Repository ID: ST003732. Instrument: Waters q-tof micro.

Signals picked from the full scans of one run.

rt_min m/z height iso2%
8.96 918.883 1.6e3 -
8.96 949.902 1.7e3 -
8.99 892.871 3.6e3 43
8.99 913.799 2.8e3 31
9.00 897.830 4.0e3 -
9.00 326.378 1.6e3 -
9.02 922.885 2.9e3 -
9.02 1035.870 2.6e3 42
9.02 871.809 5.1e3 21
9.02 778.746 2.8e3 -
9.02 1120.026 2.7e3 -
9.02 923.874 1.9e3 24
9.02 195.123 1.4e3 -
9.02 866.857 5.8e3 14
9.02 1019.900 4.5e3 30
9.02 887.781 3.9e3 26
9.02 593.588 3.2e3 -
9.02 907.883 1.8e3 -
9.02 849.830 1.4e3 -
9.03 1014.945 1.2e4 37
9.03 1035.879 3.3e3 -
9.03 779.745 1.5e3 -
9.03 1097.947 1.9e3 -
9.03 1121.015 1.5e3 -
9.03 757.686 4.0e3 11
9.03 1145.024 2.5e3 -
9.03 1139.941 1.4e3 -
9.04 752.730 5.9e3 17
9.04 1119.007 4.0e3 -
9.04 773.658 2.7e3 26
9.04 758.676 1.5e3 -
9.04 1092.992 4.7e3 32
9.04 1123.971 1.7e3 -
9.04 909.834 1.6e3 -
9.04 301.145 1.5e3 -
9.04 856.792 9.3e3 21
9.04 861.751 2.9e3 -
9.04 1040.957 2.8e3 56
9.04 960.835 1.5e3 -
9.05 993.885 9.1e3 22
9.05 1120.007 3.0e3 -
9.05 1029.955 2.8e3 20
9.05 877.723 2.5e3 -
9.05 1124.959 1.5e3 -
9.05 882.809 1.2e4 23
9.05 887.763 3.6e3 -
9.05 1066.977 2.6e3 -
9.05 1016.960 2.2e3 -
9.05 1041.962 1.6e3 -
9.06 903.738 4.0e3 -
9.06 991.936 1.6e3 -
9.06 1035.863 1.7e3 -
9.07 1009.858 6.0e3 32
9.07 722.508 1.9e3 -
9.07 964.919 4.1e3 -
9.08 967.867 7.6e3 27
9.09 1003.934 2.7e3 -
9.09 983.842 6.8e3 33
9.10 965.916 1.4e3 -
9.10 941.852 3.9e3 24
9.10 957.834 2.4e3 -
9.11 936.896 7.2e3 -
9.11 977.930 1.7e3 36
9.11 957.825 3.0e3 43
9.12 288.923 1.4e3 -
9.17 976.924 2.3e3 -
9.17 921.909 1.4e3 -
9.17 920.894 1.6e3 -
9.17 239.149 1.4e3 -
9.18 301.142 1.6e3 -
9.19 992.971 2.2e3 -
9.19 920.905 1.5e3 -
9.19 1125.986 1.5e3 -
9.19 978.936 3.2e3 18
9.20 992.932 3.5e3 14
9.20 1148.042 2.8e3 -
9.20 1141.955 1.5e3 -
9.20 1073.946 1.6e3 -
9.20 958.885 1.4e3 -
9.21 1043.976 6.0e3 -
9.21 1121.021 4.0e3 43
9.21 1068.991 3.7e3 -
9.21 1047.927 2.2e3 28
9.21 1063.904 2.2e3 35
9.21 894.885 1.6e3 -
9.21 1100.972 1.6e3 -
9.21 1141.941 1.5e3 49
9.21 1115.938 1.5e3 -
9.22 1042.974 7.4e3 -
9.22 1095.009 4.1e3 25
9.22 1037.887 3.6e3 -
9.22 1147.033 2.4e3 -
9.22 1099.963 1.9e3 -
9.22 1058.988 1.4e3 -
9.23 1021.914 5.1e3 -
9.23 906.754 4.8e3 14
9.23 326.380 1.5e3 -
9.23 907.748 2.3e3 -
9.24 867.795 2.3e3 -
9.24 889.777 9.0e3 -
9.24 905.750 7.8e3 -
9.24 858.806 6.0e3 22
9.24 937.856 2.2e3 -
9.24 1012.865 1.6e3 -
9.24 893.802 1.5e3 -
9.24 936.863 2.3e3 -
9.24 925.862 1.4e3 -
9.25 780.760 4.5e3 -
9.25 1095.017 2.3e3 -
9.25 1019.976 1.5e3 -
9.25 801.694 1.5e3 -
9.25 931.767 7.6e3 34
9.25 915.795 7.2e3 28
9.26 1057.988 1.8e3 -
9.26 995.896 7.8e3 25
9.26 1011.872 4.7e3 39
9.26 993.953 1.5e3 -
9.27 1031.970 2.2e3 32
9.28 985.855 3.0e3 -
9.28 964.926 9.9e3 30
9.28 969.882 3.6e3 34
9.28 1005.959 1.4e3 -
9.29 301.142 1.5e3 -
9.29 1005.943 1.5e3 -
9.29 186.222 1.8e3 -
9.30 1030.975 2.1e3 -
9.33 948.928 1.4e3 -
9.33 430.915 1.5e3 -
9.35 186.220 1.6e3 -
9.35 326.378 1.5e3 -
9.36 1123.038 3.1e3 -
9.36 1149.059 2.2e3 40
9.36 978.946 1.6e3 34
9.36 362.928 1.5e3 -
9.36 1075.958 4.4e3 -
9.36 1091.937 4.0e3 -
9.37 1097.022 4.4e3 42
9.37 1117.950 2.5e3 -
9.37 1112.034 1.5e3 42
9.37 1071.006 9.3e3 40
9.37 1101.976 2.3e3 30
9.37 1124.042 2.3e3 -
9.37 288.923 1.5e3 -
9.38 1065.919 4.3e3 41
9.38 1086.015 1.8e3 29
9.38 1093.960 1.5e3 -
9.38 1049.945 4.7e3 37
9.40 721.507 4.7e3 -
9.41 1039.900 2.4e3 -
9.41 933.782 7.5e3 -
9.41 907.767 3.6e3 -
9.41 1023.929 3.5e3 29
9.41 895.824 2.1e3 -
9.42 1018.974 1.1e4 30
9.42 917.809 8.0e3 22
9.42 860.820 4.5e3 -
9.42 891.793 3.6e3 22
9.42 834.802 1.4e3 -
9.42 934.787 5.9e3 11
9.43 943.823 3.8e3 25
9.43 808.791 2.2e3 -
9.43 1060.008 2.0e3 -
9.44 959.797 4.5e3 36
9.44 997.915 2.1e3 -
9.44 1085.019 1.9e3 -
9.44 992.959 5.9e3 -
9.44 1013.895 1.5e3 -
9.45 997.900 1.5e3 -
9.46 288.923 1.4e3 -
9.46 181.035 1.4e3 -
9.46 1059.005 2.5e3 -
9.47 301.140 1.8e3 -
9.48 926.883 1.6e3 -
9.48 239.149 1.3e3 -
9.50 1125.053 3.4e3 49
9.50 1130.010 1.5e3 -
9.51 1103.991 4.8e3 40
9.51 1140.065 1.6e3 26
9.52 1119.966 4.1e3 37
9.52 1099.037 1.0e4 39
9.53 1093.949 6.1e3 -
9.54 1077.978 7.4e3 27
9.54 1114.046 2.2e3 -
9.54 195.122 1.7e3 -
9.54 950.950 1.4e3 -
9.54 1076.019 1.4e3 -
9.55 326.378 1.6e3 -
9.55 1115.043 1.5e3 -
9.55 1047.004 7.5e3 33
9.56 1051.958 3.4e3 -
9.56 1067.929 2.8e3 -
9.56 1052.959 2.0e3 -
9.56 186.222 1.8e3 -
9.59 935.797 2.7e3 31
9.59 962.832 1.7e3 -
9.59 945.831 1.6e3 -
9.59 940.882 9.8e3 24
9.59 914.867 9.7e3 38
9.59 961.814 2.4e3 -
9.59 945.842 2.1e3 26
9.59 862.836 5.2e3 -
9.59 893.810 2.7e3 -
9.59 1020.987 2.6e3 30
9.60 967.907 3.1e3 19
9.60 867.788 2.1e3 -
9.60 893.797 1.8e3 -
9.60 883.761 1.5e3 -
9.60 888.851 1.1e4 26
9.60 909.777 2.5e3 30
9.60 919.818 2.1e3 -
9.60 362.927 1.4e3 -
9.60 936.816 1.5e3 -
9.61 966.901 4.3e3 32
9.61 1087.033 2.4e3 -
9.61 841.778 1.5e3 -
9.61 836.821 5.2e3 29
9.61 857.750 2.2e3 22
9.61 721.526 1.8e3 -
9.62 862.825 1.4e3 -
9.63 836.810 2.5e3 -
9.63 1128.061 2.2e3 -
9.64 1132.030 1.5e3 -
9.64 721.496 2.4e3 -
9.65 1148.993 1.8e3 -
9.65 1127.067 5.9e3 39
9.65 1132.013 3.2e3 28
9.65 1153.077 1.4e3 -
9.67 1121.983 4.0e3 -
9.67 1148.005 2.3e3 -
9.68 1101.053 1.1e4 29
9.68 1106.006 4.9e3 35
9.69 1075.037 6.0e3 20
9.69 1079.993 2.7e3 -
9.69 362.924 1.5e3 -
9.70 1095.962 2.5e3 39
9.70 1080.985 2.0e3 -
9.75 911.796 2.3e3 -
9.75 942.896 1.7e3 27
9.76 916.882 2.3e3 -
9.76 917.888 2.2e3 -
9.76 895.816 1.7e3 -
9.76 890.867 6.0e3 27
9.76 1059.037 1.4e3 -
9.77 362.925 1.6e3 -
9.77 1033.033 2.2e3 -
9.78 864.851 1.1e4 -
9.78 885.788 3.5e3 26
9.78 885.780 3.5e3 26
9.78 869.804 3.3e3 -
9.78 1033.019 2.1e3 31
9.79 1155.096 2.5e3 -
9.79 866.856 2.2e3 -
9.79 1156.095 2.0e3 -
9.80 1129.070 2.5e3 -
9.81 1129.088 3.3e3 -
9.81 1134.036 2.0e3 -
9.82 301.141 1.8e3 -
9.83 1103.067 2.1e3 -
9.85 195.124 1.5e3 -
9.86 362.926 2.2e3 -
9.87 721.509 4.1e3 -
9.89 362.927 1.5e3 -
9.90 918.902 1.9e3 24
9.92 1061.050 1.5e3 -
9.93 913.816 2.7e3 -
9.93 892.886 5.6e3 19
9.93 913.805 2.0e3 -
9.93 897.833 1.6e3 -
9.93 369.353 1.2e4 5
9.94 914.814 1.9e3 -
9.94 181.039 1.6e3 -
9.96 664.463 2.2e3 -
